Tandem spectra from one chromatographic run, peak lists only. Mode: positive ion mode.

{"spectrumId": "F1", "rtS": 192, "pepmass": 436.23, "mz_values": [436.22,396.89,311.91,360.16,378.88,417.52,314.39,379.99,416.88,299.62,244.09,232.94,307.68,375.19,397.84,284.21,359.87,380.36,404.35,413.98,420.49,297.13], "intensity_values": [100,62,48,46,43,43,42,42,41,41,40,39,39,39,37,36,36,36,35,35,35,34]}

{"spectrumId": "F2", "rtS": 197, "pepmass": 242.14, "mz_values": [242.13,128.93,240.23,174.10,218.45,226.94,200.93,149.59,199.54,230.94,186.29,230.92,231.43,163.79,199.93,224.12,224.63,237.94,233.13,157.07,200.64,202.03], "intensity_values": [100,62,62,59,54,54,53,52,50,50,50,49,48,47,47,47,47,47,46,45,45,44]}

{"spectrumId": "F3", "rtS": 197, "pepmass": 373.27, "mz_values": [354.89,373.31,356.27,373.28,356.88,301.55,355.27,336.88,275.57,137.86,148.42,317.42,195.12,267.16,348.10,257.57,286.96,331.16,267.97,298.27,319.00,373.38], "intensity_values": [100,84,73,66,62,54,52,48,42,41,41,41,41,41,41,40,40,40,39,37,37,37]}

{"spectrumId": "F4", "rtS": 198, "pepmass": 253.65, "mz_values": [234.95,235.95,244.64,249.94,253.95,216.94,217.94,249.45,186.40,236.63,155.06,253.65,239.94,214.91,215.14,241.94,164.46,221.95,239.13,250.94,200.92,251.13], "intensity_values": [100,47,35,35,25,22,21,19,19,17,17,17,16,16,15,15,15,14,14,14,14,14]}

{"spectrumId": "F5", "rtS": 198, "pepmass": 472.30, "mz_values": [472.30,472.35,470.18,430.87,470.68,404.04,446.48,212.95,410.40,447.71,302.91,334.82,463.21,165.16,355.60,309.94,343.80,428.85,466.20,429.07,412.87,470.21], "intensity_values": [100,20,18,17,17,15,15,14,14,14,13,13,13,12,12,12,12,12,11,11,11,11]}

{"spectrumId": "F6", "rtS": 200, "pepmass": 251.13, "mz_values": [234.95,216.94,198.93,145.95,203.96,230.42,237.96,177.24,214.93,205.29,216.63,251.15,170.98,134.61,174.98,215.92,165.42,217.95,249.15,214.45,214.59,249.09], "intensity_values": [100,44,22,15,15,14,14,14,13,12,12,12,12,11,11,11,11,11,11,11,11,11]}

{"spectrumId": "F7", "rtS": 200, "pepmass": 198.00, "mz_values": [138.96,174.97,156.97,192.99,198.00,178.11,179.99,120.95,188.02,176.01,166.95,186.97,175.96,168.47,126.53,176.58,195.00,134.81,127.96,138.84,193.47,152.95], "intensity_values": [100,99,72,49,35,34,34,31,26,26,23,21,20,18,18,18,18,17,17,17,17,17]}

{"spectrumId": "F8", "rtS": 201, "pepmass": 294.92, "mz_values": [245.14,244.64,214.92,212.93,257.13,216.91,235.63,274.93,290.92,232.93,203.45,254.66,261.94,285.42,244.90,252.56,260.91,270.42,271.91,242.63,234.96,253.64], "intensity_values": [100,99,81,72,70,69,68,66,65,64,59,59,59,58,57,56,56,56,55,54,52,52]}

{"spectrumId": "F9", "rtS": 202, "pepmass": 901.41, "mz_values": [901.41,625.29,412.11,450.32,440.10,781.37,899.43,711.31,202.02,494.29,457.14,323.29,494.29,334.08,681.31,845.34,216.03,227.05,237.01,347.07,511.04,699.03], "intensity_values": [100,41,36,34,33,29,29,29,26,26,25,24,24,24,23,23,23,23,22,21,21,21]}

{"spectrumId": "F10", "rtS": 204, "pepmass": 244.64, "mz_values": [242.93,165.00,197.95,180.91,182.93,207.65,211.45,209.64,222.02,218.94,207.15,191.14,222.94,240.94,244.63,166.00,197.61,237.94,241.58,226.94,231.47,231.94], "intensity_values": [100,98,73,70,70,70,70,67,66,64,62,58,58,56,56,55,55,54,54,53,53,53]}

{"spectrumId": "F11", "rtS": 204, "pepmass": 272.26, "mz_values": [272.26,214.91,158.93,234.98,215.91,217.92,260.93,195.41,246.11,209.93,227.96,234.96,251.53,98.00,244.64,263.63,142.94,231.82,245.20,223.93,248.83,250.95], "intensity_values": [100,18,17,16,14,11,11,11,11,11,11,11,11,10,10,10,10,10,10,10,10,10]}

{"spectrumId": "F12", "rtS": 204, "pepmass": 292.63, "mz_values": [253.64,270.92,253.14,278.93,241.88,280.42,190.11,245.65,258.89,202.91,219.92,290.18,121.10,244.64,253.61,260.91,292.65,232.94,269.93,290.98,197.35,234.61], "intensity_values": [100,77,61,61,59,59,58,56,55,53,53,53,52,51,50,50,50,50,50,50,49,48]}

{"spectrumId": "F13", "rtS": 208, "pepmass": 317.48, "mz_values": [278.59,317.61,267.92,213.56,278.76,299.91,253.06,291.92,214.07,261.61,220.94,282.59,251.05,298.66,301.80,132.58,192.53,311.80,268.06,281.37,317.48,142.97], "intensity_values": [100,97,94,93,85,85,84,82,81,81,79,78,76,76,76,75,75,74,72,72,72,71]}

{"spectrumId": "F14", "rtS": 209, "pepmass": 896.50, "mz_values": [896.49,724.41,894.51,678.41,706.38,817.71,664.03,619.35,605.84,622.45,339.12,372.15,145.10,285.33,338.09,590.73,647.66,687.82,724.45,304.08,464.32,870.46], "intensity_values": [100,35,26,23,20,20,19,19,17,17,16,16,15,15,15,15,15,15,15,15,15,15]}

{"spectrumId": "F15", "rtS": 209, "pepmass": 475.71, "mz_values": [475.71,437.92,325.60,347.10,371.62,401.17,464.37,277.27,282.07,415.84,280.42,384.77,393.68,278.07,330.21,381.58,472.36,362.60,358.86,454.70,248.05,344.89], "intensity_values": [100,74,57,52,51,51,50,50,50,49,48,48,47,44,44,44,44,43,43,43,42,42]}

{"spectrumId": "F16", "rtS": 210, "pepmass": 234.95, "mz_values": [234.95,216.94,214.92,174.99,198.92,195.41,211.96,213.92,146.92,210.46,212.91,106.40,214.44,184.44,205.43,210.96,180.98,131.08,141.95,188.61,200.95,163.92], "intensity_values": [100,61,47,46,46,40,40,37,35,34,33,33,33,32,32,32,31,31,31,31,31,29]}

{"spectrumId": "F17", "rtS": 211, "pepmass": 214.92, "mz_values": [200.95,193.95,201.44,118.45,125.99,186.92,168.54,185.44,164.05,177.98,192.94,202.96,181.49,152.96,209.94,161.58,182.92,163.44,183.09,185.93,198.93,214.97], "intensity_values": [100,88,56,54,54,53,51,51,50,50,50,50,49,47,46,44,44,43,43,43,43,43]}

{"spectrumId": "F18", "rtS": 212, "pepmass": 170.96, "mz_values": [130.01,148.02,134.94,133.98,154.99,146.47,138.57,148.04,116.93,150.38,170.96,149.57,159.55,135.52,154.49,139.98,115.97,152.96,161.10,171.09,125.97,130.97], "intensity_values": [100,74,70,62,47,41,39,36,35,35,34,33,33,31,31,29,29,28,28,28,26,26]}

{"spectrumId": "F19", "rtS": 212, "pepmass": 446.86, "mz_values": [262.91,447.22,395.67,403.16,271.93,326.26,442.24,349.89,216.05,392.36,293.07,193.76,335.54,202.95,186.04,392.76,441.72,270.86,194.02,226.90,312.16,308.92], "intensity_values": [100,96,94,93,91,90,90,87,85,84,82,81,81,79,76,76,76,75,73,73,73,72]}

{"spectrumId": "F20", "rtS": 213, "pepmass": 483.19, "mz_values": [483.19,362.21,348.58,279.06,434.83,208.02,458.83,474.19,239.01,274.04,274.56,221.02,353.69,254.58,197.03,227.02,376.89,425.33,480.71,175.50,180.01,232.03], "intensity_values": [100,43,37,36,36,35,34,33,31,31,31,30,30,29,28,28,28,28,28,27,27,27]}

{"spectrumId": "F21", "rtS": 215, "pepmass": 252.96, "mz_values": [234.95,252.96,216.94,198.93,203.92,235.95,239.93,248.94,211.94,221.43,221.93,230.93,222.94,212.92,237.12,253.14,201.45,196.06,197.06,216.97,181.91,208.92], "intensity_values": [100,39,35,21,19,18,16,12,11,11,11,10,10,10,10,10,9,9,9,9,9,9]}

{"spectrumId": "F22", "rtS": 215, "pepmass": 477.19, "mz_values": [477.19,139.09,411.85,247.08,330.38,296.62,475.20,357.89,373.60,410.85,260.57,419.25,456.85,454.82,180.03,200.02,233.05,409.67,112.96,246.04,282.06,450.83], "intensity_values": [100,19,19,19,19,18,18,18,17,17,17,17,17,17,16,16,16,16,16,16,16,16]}

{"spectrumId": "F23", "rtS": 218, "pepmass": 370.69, "mz_values": [336.88,370.69,354.89,331.11,355.88,349.39,312.27,349.54,241.00,361.85,350.87,172.57,338.77,309.41,317.05,335.05,333.46,350.04,257.03,281.44,352.14,326.87], "intensity_values": [100,94,92,51,50,48,45,45,45,44,42,40,40,39,38,38,38,37,36,35,35,35]}

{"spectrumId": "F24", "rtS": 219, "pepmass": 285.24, "mz_values": [270.92,260.92,261.42,242.44,269.93,212.81,226.95,223.39,241.93,271.85,224.91,191.94,265.27,262.43,196.98,228.94,224.89,221.04,271.43,139.34,285.24,238.88], "intensity_values": [100,91,91,89,88,85,83,82,82,82,80,78,78,77,75,75,74,72,72,71,68,66]}

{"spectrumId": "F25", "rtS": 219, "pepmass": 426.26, "mz_values": [285.24,286.24,292.90,273.63,299.91,327.88,286.32,426.23,347.69,311.87,204.87,312.38,376.87,115.74,337.83,393.34,175.06,214.05,337.85,211.20,229.22,253.93], "intensity_values": [100,30,11,11,11,10,9,9,9,9,9,9,9,8,8,8,8,8,8,8,8,8]}

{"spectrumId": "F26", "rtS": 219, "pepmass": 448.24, "mz_values": [448.25,324.14,367.87,223.15,401.85,242.95,323.83,351.41,354.35,343.33,379.35,442.72,331.80,349.00,351.19,446.25,184.17,349.47,372.82,404.52,418.21,350.87], "intensity_values": [100,51,49,41,40,38,38,38,38,36,36,35,32,32,32,32,32,32,32,32,32,31]}

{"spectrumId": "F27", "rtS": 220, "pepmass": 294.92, "mz_values": [232.93,158.93,230.95,219.90,255.04,215.89,269.91,249.93,243.40,170.01,261.42,204.94,269.93,271.13,144.80,256.90,276.92,234.96,283.92,263.87,261.16,214.92], "intensity_values": [100,80,62,57,57,56,56,55,52,51,50,49,48,48,46,45,45,44,44,44,43,41]}

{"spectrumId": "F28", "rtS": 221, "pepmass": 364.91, "mz_values": [340.12,291.82,335.54,363.23,249.89,321.75,322.89,333.61,336.87,317.16,352.43,109.10,321.03,337.02,341.45,362.19,152.00,347.17,311.98,137.06,270.06,335.51], "intensity_values": [100,65,63,63,61,60,59,59,59,53,53,52,52,52,52,52,51,51,49,47,47,47]}

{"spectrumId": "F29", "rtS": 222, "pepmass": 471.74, "mz_values": [471.74,448.86,304.87,425.67,401.86,445.96,412.87,368.42,385.10,428.86,425.83,466.90,469.20,449.85,380.89,147.11,298.69,199.08,469.72,420.17,344.83,400.18], "intensity_values": [100,96,76,61,59,59,58,57,56,55,53,53,53,52,51,50,50,50,50,49,48,48]}

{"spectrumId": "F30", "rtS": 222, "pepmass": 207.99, "mz_values": [184.97,156.98,166.96,185.46,157.11,176.43,137.71,174.98,153.15,171.12,130.18,196.47,162.01,125.99,195.02,138.97,188.93,193.95,165.97,194.92,206.00,182.98], "intensity_values": [100,85,58,37,37,36,35,34,34,34,33,33,30,30,29,28,28,27,27,26,26,25]}

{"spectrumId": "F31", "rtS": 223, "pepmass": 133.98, "mz_values": [133.98,106.96,127.98,124.97,113.97,115.97,134.10,116.93,127.07,120.51], "intensity_values": [100,86,55,51,50,47,43,40,21,14]}

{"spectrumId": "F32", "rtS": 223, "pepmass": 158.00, "mz_values": [133.98,142.99,116.98,106.99,143.49,142.52,134.47,134.98,125.48,115.97,144.00,125.00,134.94,116.93,118.96,158.08,125.14,106.97,127.55,107.65,136.94,125.09], "intensity_values": [100,82,60,57,49,39,39,37,36,35,35,33,33,31,30,28,26,25,20,19,18,17]}

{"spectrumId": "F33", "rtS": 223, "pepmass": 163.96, "mz_values": [133.98,142.98,145.95,134.94,163.96,154.96,121.02,143.98,150.50,124.98,155.96,146.09,154.91,111.08,144.00,125.99,150.03,106.76], "intensity_values": [100,60,38,37,37,34,33,33,33,31,26,25,24,23,18,8,6,6]}

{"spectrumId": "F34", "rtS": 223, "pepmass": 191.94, "mz_values": [157.95,116.93,179.07,115.96,119.99,177.96,181.03,118.93,135.70,123.96,162.46,137.14,108.90,176.97,105.95,135.00,188.93,152.95,188.97,151.95,159.86,168.96], "intensity_values": [100,58,53,52,52,50,50,49,49,47,46,42,41,41,40,40,38,36,32,30,29,28]}

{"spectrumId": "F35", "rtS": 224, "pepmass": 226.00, "mz_values": [184.97,166.96,156.97,195.10,191.94,171.12,138.97,171.25,223.94,162.01,207.99,224.22,154.95,165.92,198.64,193.95,120.97,187.45,120.95,201.94,203.95,193.45], "intensity_values": [100,63,34,34,30,29,29,29,28,28,27,27,26,26,26,26,25,25,25,25,25,24]}

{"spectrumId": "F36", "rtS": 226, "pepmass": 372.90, "mz_values": [354.88,268.27,372.90,310.20,318.87,356.88,352.93,330.55,330.93,321.08,98.98,299.94,342.90,325.89,351.01,336.85,338.89,341.38,351.87,302.59,302.65,191.09], "intensity_values": [100,68,45,40,37,37,36,34,30,30,29,28,28,28,27,26,26,26,26,25,25,25]}

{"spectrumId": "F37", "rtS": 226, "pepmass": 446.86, "mz_values": [324.69,414.74,410.50,379.36,278.13,262.91,407.51,271.92,334.23,423.23,382.35,306.37,339.89,394.76,398.86,306.90,333.06,143.68,181.56,414.87,131.09,207.08], "intensity_values": [100,90,87,86,81,79,79,77,76,73,71,70,70,70,69,67,66,64,64,64,61,60]}

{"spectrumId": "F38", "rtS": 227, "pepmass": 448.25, "mz_values": [448.25,405.20,390.36,363.54,381.35,300.60,387.20,192.07,359.24,238.05,250.04,406.20,285.25,349.57,191.11,388.19,395.85,368.99,131.08,374.73,183.05,342.24], "intensity_values": [100,52,37,33,30,29,29,29,26,25,25,24,24,24,23,23,23,23,22,22,21,21]}

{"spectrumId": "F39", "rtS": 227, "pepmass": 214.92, "mz_values": [192.94,200.95,169.94,202.51,212.97,184.95,125.47,128.99,182.94,192.99,192.63,183.07,194.91,152.95,201.94,133.05,138.98,185.94,193.63,176.92,147.00,191.95], "intensity_values": [100,97,74,69,68,65,64,60,59,59,58,56,54,53,53,52,50,50,50,49,48,48]}

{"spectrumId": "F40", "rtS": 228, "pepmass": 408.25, "mz_values": [354.88,286.50,337.84,321.44,360.56,303.82,316.38,355.85,362.86,331.50,327.77,359.11,254.52,355.39,330.89,359.86,232.94,329.38,341.23,365.88,335.83,357.86], "intensity_values": [100,82,67,61,58,57,57,56,56,55,54,54,50,50,49,48,45,45,45,45,44,44]}

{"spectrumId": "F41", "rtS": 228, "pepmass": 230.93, "mz_values": [173.93,214.92,170.05,150.92,194.91,204.41,183.44,191.95,140.92,148.95,152.95,178.95,178.61,223.93,203.92,229.14,193.95,156.07,176.95,211.37,193.92,164.93], "intensity_values": [100,70,67,66,64,63,62,62,58,58,58,58,55,55,54,54,53,49,49,49,48,47]}

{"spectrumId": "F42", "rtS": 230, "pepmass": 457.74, "mz_values": [457.75,244.18,421.01,351.64,379.69,401.84,281.13,359.88,415.34,422.82,381.08,271.11,319.16,389.85,455.17,379.30,415.98,230.10,340.88,359.85,375.05,235.58], "intensity_values": [100,37,37,35,34,34,33,33,33,33,32,32,32,32,32,30,30,30,30,30,29,28]}

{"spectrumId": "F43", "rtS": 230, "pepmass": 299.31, "mz_values": [299.31,232.93,281.88,136.79,248.94,275.41,263.87,134.94,208.89,251.09,272.89,144.09,193.13,240.23,266.12,236.92,257.95,269.91,212.94,268.26,257.25,271.15], "intensity_values": [100,86,65,62,62,62,59,55,55,51,49,47,47,47,46,45,45,45,44,44,43,43]}

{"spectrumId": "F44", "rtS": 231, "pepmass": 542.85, "mz_values": [249.00,464.87,428.85,446.86,480.49,507.50,474.20,499.51,357.34,498.62,394.60,498.65,429.84,437.03,350.88,395.81,428.28,375.76,451.17,478.92,492.28,410.84], "intensity_values": [100,82,78,68,57,57,55,55,51,50,49,47,45,45,45,45,45,44,44,44,43,42]}

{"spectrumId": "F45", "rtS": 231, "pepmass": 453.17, "mz_values": [453.17,131.07,394.84,432.87,450.73,351.40,254.56,346.88,305.89,358.88,381.40,436.31,420.33,285.11,351.85,386.83,406.81,135.55,285.64,387.36,412.19,420.89], "intensity_values": [100,13,11,10,10,9,9,9,9,9,8,8,8,8,7,7,7,7,7,7,7,7]}

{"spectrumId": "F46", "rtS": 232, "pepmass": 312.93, "mz_values": [294.92,312.93,276.91,260.91,178.02,270.54,249.08,283.44,264.08,210.52,232.92,272.43,278.08,283.72,292.89,230.93,152.03,262.93,295.92,303.41,290.90,215.89], "intensity_values": [100,96,91,49,48,47,46,42,41,40,40,40,40,40,39,39,36,36,36,36,35,34]}

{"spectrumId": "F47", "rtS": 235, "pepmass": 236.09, "mz_values": [212.97,182.94,235.74,216.12,214.47,202.96,135.08,147.04,217.61,201.45,173.12,194.96,205.46,233.95,216.94,189.46,219.96,222.94,230.98,230.93,193.98,208.04], "intensity_values": [100,97,59,56,50,49,48,47,47,46,45,45,42,42,41,39,38,38,38,37,36,34]}

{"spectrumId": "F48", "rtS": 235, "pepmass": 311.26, "mz_values": [276.91,294.92,258.90,295.92,135.43,292.12,271.42,285.60,299.91,247.09,212.92,273.94,232.88,239.93,298.80,245.61,304.83,279.90,309.14,141.27,248.89,277.90], "intensity_values": [100,67,63,48,44,43,39,39,38,37,36,36,36,36,36,35,35,34,34,34,34,33]}

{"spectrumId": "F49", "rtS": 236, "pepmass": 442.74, "mz_values": [442.74,327.07,383.20,212.41,417.83,364.87,271.17,341.84,226.06,405.23,291.84,378.10,262.87,352.86,354.91,398.00,262.92,385.86,219.41,428.86,158.33,206.28], "intensity_values": [100,36,34,33,30,29,28,28,27,27,27,27,25,25,25,25,24,24,24,24,23,23]}

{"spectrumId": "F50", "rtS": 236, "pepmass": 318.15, "mz_values": [318.14,276.94,296.92,282.07,282.89,282.92,102.09,263.97,212.92,232.93,306.95,209.01,178.56,293.94,194.19,242.45,255.90,312.15,205.38,272.00,273.89,309.40], "intensity_values": [100,70,54,52,51,48,47,47,46,44,44,43,41,41,39,39,38,37,36,36,36,36]}

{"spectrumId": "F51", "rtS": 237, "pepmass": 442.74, "mz_values": [299.25,300.26,442.74,380.86,355.87,225.06,440.83,370.86,382.82,340.88,360.03,397.89,121.11,272.57,385.36,401.18,356.70,435.22,422.16,207.21,314.87,382.86], "intensity_values": [100,57,53,41,40,39,39,38,36,36,36,35,34,34,34,34,33,33,32,31,31,31]}

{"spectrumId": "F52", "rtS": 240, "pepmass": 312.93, "mz_values": [294.92,276.91,296.92,269.93,299.92,312.93,216.87,261.95,300.90,305.59,262.91,302.91,290.90,247.00,293.61,288.12,269.90,224.08,265.88,291.40,277.92,98.98], "intensity_values": [100,84,43,39,38,37,32,31,31,30,30,30,28,28,28,27,25,25,25,25,24,24]}

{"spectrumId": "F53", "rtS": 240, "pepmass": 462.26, "mz_values": [462.27,261.95,276.09,377.85,372.16,457.18,170.02,310.07,401.80,401.98,404.48,288.39,459.73,310.22,353.41,388.34,398.84,319.03,329.89,368.86,229.07,415.17], "intensity_values": [100,64,62,59,56,56,55,55,52,52,52,51,51,50,50,50,50,49,48,48,47,47]}

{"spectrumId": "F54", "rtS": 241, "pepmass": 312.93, "mz_values": [312.93,276.91,248.94,294.92,276.75,125.94,258.90,293.87,263.89,264.39,276.06,224.92,267.92,225.92,138.97,221.93,292.90,300.90,313.16,307.91,202.41,268.90], "intensity_values": [100,83,53,45,41,40,39,37,35,34,34,34,34,33,32,32,32,32,32,31,31,31]}

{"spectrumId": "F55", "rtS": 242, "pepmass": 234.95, "mz_values": [216.94,234.95,200.94,191.94,198.93,212.97,202.94,128.66,222.95,175.02,183.42,196.96,222.43,186.63,138.96,173.94,194.95,228.95,122.06,198.13,209.94,231.01], "intensity_values": [100,78,52,40,33,30,27,25,25,25,25,24,24,23,23,23,22,22,22,22,22,22]}

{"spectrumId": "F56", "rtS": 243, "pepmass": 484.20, "mz_values": [464.87,484.19,446.86,391.36,433.82,318.99,321.41,351.58,267.64,370.35,437.83,311.43,239.05,273.06,292.49,378.36,390.86,170.02,314.88,326.62,391.84,439.83], "intensity_values": [100,91,64,56,56,51,48,44,44,44,44,42,41,40,40,40,40,39,39,39,39,39]}

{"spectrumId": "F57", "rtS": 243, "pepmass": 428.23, "mz_values": [428.23,360.88,383.48,312.19,348.46,342.89,293.05,367.36,140.56,330.88,346.83,321.56,368.88,370.22,308.40,357.54,314.99,362.85,200.95,291.88,323.12,364.92], "intensity_values": [100,47,45,44,44,43,43,40,40,40,39,38,38,38,37,37,35,35,33,32,32,32]}

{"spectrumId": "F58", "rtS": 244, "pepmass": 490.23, "mz_values": [446.86,464.87,482.88,448.87,490.22,428.85,449.19,465.88,466.87,447.18,360.87,405.83,447.81,455.22,334.86,414.87,224.08,255.12,448.18,449.82,305.60,437.16], "intensity_values": [100,77,58,51,50,47,45,43,43,41,40,40,39,39,38,38,37,36,36,36,35,35]}

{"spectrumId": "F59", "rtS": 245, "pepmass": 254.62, "mz_values": [234.95,216.94,252.96,210.97,136.93,230.93,217.08,236.95,192.96,147.02,235.95,219.95,224.07,210.80,226.94,207.12,183.92,155.16,134.94,248.94,134.53,170.92], "intensity_values": [100,65,56,56,44,34,30,27,27,25,23,22,22,22,22,21,21,20,19,19,19,18]}

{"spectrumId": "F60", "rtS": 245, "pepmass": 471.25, "mz_values": [431.22,311.26,195.00,471.26,413.20,432.21,441.74,426.31,257.07,351.40,142.97,417.25,440.73,291.51,385.27,414.22,446.48,278.06,292.50,447.26,120.97,376.02], "intensity_values": [100,46,43,36,29,28,25,24,23,22,20,20,20,20,20,19,19,19,19,19,18,18]}

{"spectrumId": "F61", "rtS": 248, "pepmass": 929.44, "mz_values": [929.44,412.10,485.12,652.31,259.03,653.33,802.68,648.83,503.13,224.02,371.07,845.05,319.08,413.15,440.10,814.63,398.15,391.07,427.11,785.95,760.26,207.99], "intensity_values": [100,70,66,56,52,48,45,41,40,37,37,36,34,33,32,31,30,30,30,30,29,28]}

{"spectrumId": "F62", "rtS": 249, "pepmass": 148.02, "mz_values": [130.01,148.02,111.66,105.95,146.11,100.11,133.95,148.11,134.48,107.91,131.88,100.13,134.13], "intensity_values": [100,57,51,39,32,32,31,28,27,25,14,10,10]}

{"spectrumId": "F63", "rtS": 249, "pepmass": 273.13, "mz_values": [234.95,257.97,252.96,216.94,198.93,234.92,214.92,264.13,242.92,227.86,191.94,227.08,249.57,233.45,248.94,240.43,225.95,183.03,188.35,273.09,224.90,226.94], "intensity_values": [100,51,46,38,36,31,23,21,20,17,16,16,16,16,16,15,15,15,15,15,14,14]}

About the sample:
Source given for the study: Montastraea annularis
Mass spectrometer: maXis
Method: maXis
Study: M annularis microbial community isolates
Keywords: proteomics
